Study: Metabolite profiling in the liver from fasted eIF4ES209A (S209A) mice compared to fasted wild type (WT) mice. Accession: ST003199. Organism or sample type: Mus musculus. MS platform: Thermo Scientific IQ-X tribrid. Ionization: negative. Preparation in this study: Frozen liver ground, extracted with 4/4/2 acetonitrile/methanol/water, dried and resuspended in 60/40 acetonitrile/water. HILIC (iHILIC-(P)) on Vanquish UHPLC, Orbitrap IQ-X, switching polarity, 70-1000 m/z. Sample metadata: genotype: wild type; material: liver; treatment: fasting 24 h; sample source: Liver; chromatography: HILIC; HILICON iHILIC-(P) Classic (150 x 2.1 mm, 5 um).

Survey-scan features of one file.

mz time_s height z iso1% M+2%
245.067 186 8.6e3 - - -
253.086 187 1.5e5 1 9 -
191.020 187 1.4e5 1 8 -
117.019 187 1.3e5 - - -
279.233 187 1.0e5 1 18 -
74.991 187 9.5e4 - - -
102.056 187 8.5e4 - - -
248.973 187 8.5e4 - - -
239.140 187 7.4e4 1 13 10
214.833 187 7.0e4 - - -
281.249 187 7.0e4 - - -
224.166 187 6.2e4 1 17 -
161.046 187 6.1e4 - - -
221.030 187 6.0e4 - - -
100.986 187 5.3e4 - - -
154.087 187 4.7e4 - - -
157.123 187 4.5e4 - - -
96.009 187 4.3e4 - - -
212.075 187 4.3e4 - - -
179.056 187 4.0e4 - - -
76.970 187 3.9e4 - - -
393.188 187 3.8e4 - - -
167.017 187 3.6e4 - - -
130.087 187 3.6e4 - - -
602.312 187 3.6e4 - - -
219.175 187 3.4e4 - - -
244.130 187 3.3e4 - - -
100.040 187 3.3e4 - - -
303.233 187 3.3e4 - - -
135.971 187 3.2e4 - - -
307.103 187 3.2e4 - - -
264.001 187 3.1e4 - - -
377.142 187 2.9e4 - - -
147.030 187 2.8e4 - - -
306.077 187 2.8e4 - - -
346.056 187 2.7e4 - - -
155.035 187 2.7e4 - - -
277.119 187 2.7e4 - - -
216.015 187 2.6e4 - - -
235.170 187 2.6e4 - - -
95.025 187 2.5e4 - - -
253.217 187 2.5e4 - - -
309.171 187 2.5e4 - - -
270.073 187 2.4e4 - - -
139.938 187 2.3e4 - - -
300.652 187 2.3e4 2 32 -
133.051 187 2.3e4 - - -
200.056 187 2.2e4 - - -
203.869 187 2.2e4 - - -
84.009 187 2.1e4 - - -
205.867 187 2.1e4 - - -
328.155 187 2.1e4 - - -
327.233 187 2.0e4 - - -
293.176 187 1.9e4 - - -
325.156 187 1.9e4 - - -
363.177 187 1.9e4 - - -
295.228 187 1.8e4 - - -
327.181 187 1.8e4 - - -
162.982 187 1.7e4 - - -
386.182 187 1.7e4 - - -
381.203 187 1.6e4 - - -
233.155 187 1.6e4 - - -
351.218 187 1.5e4 - - -
641.091 187 1.5e4 - - -
399.181 187 1.5e4 - - -
309.096 187 1.5e4 - - -
175.025 187 1.5e4 - - -
109.004 187 1.4e4 - - -
231.062 187 1.3e4 - - -
133.066 187 1.3e4 - - -
97.041 187 1.2e4 - - -
144.975 187 1.2e4 - - -
88.004 187 1.2e4 - - -
136.943 187 1.2e4 - - -
154.051 187 1.2e4 - - -
175.098 187 1.2e4 - - -
146.025 187 1.1e4 - - -
501.322 187 1.1e4 - - -
337.906 187 1.1e4 - - -
335.171 187 1.1e4 - - -
311.169 187 1.1e4 - - -
211.109 187 1.1e4 - - -
116.025 187 1.1e4 - - -
228.125 187 1.1e4 - - -
132.923 187 1.0e4 - - -
254.140 187 1.0e4 - - -
326.197 187 1.0e4 - - -
138.020 187 9.9e3 - - -
231.042 187 9.8e3 - - -
210.114 187 9.8e3 - - -
206.163 187 9.2e3 - - -
210.150 187 9.1e3 - - -
167.054 187 8.8e3 - - -
261.113 187 8.5e3 - - -
232.119 188 1.5e5 1 11 -
283.264 188 6.7e4 1 23 -
290.063 188 5.8e4 - - -
223.018 188 4.8e4 - - -
116.960 188 3.5e4 - - -
110.025 188 3.2e4 - - -
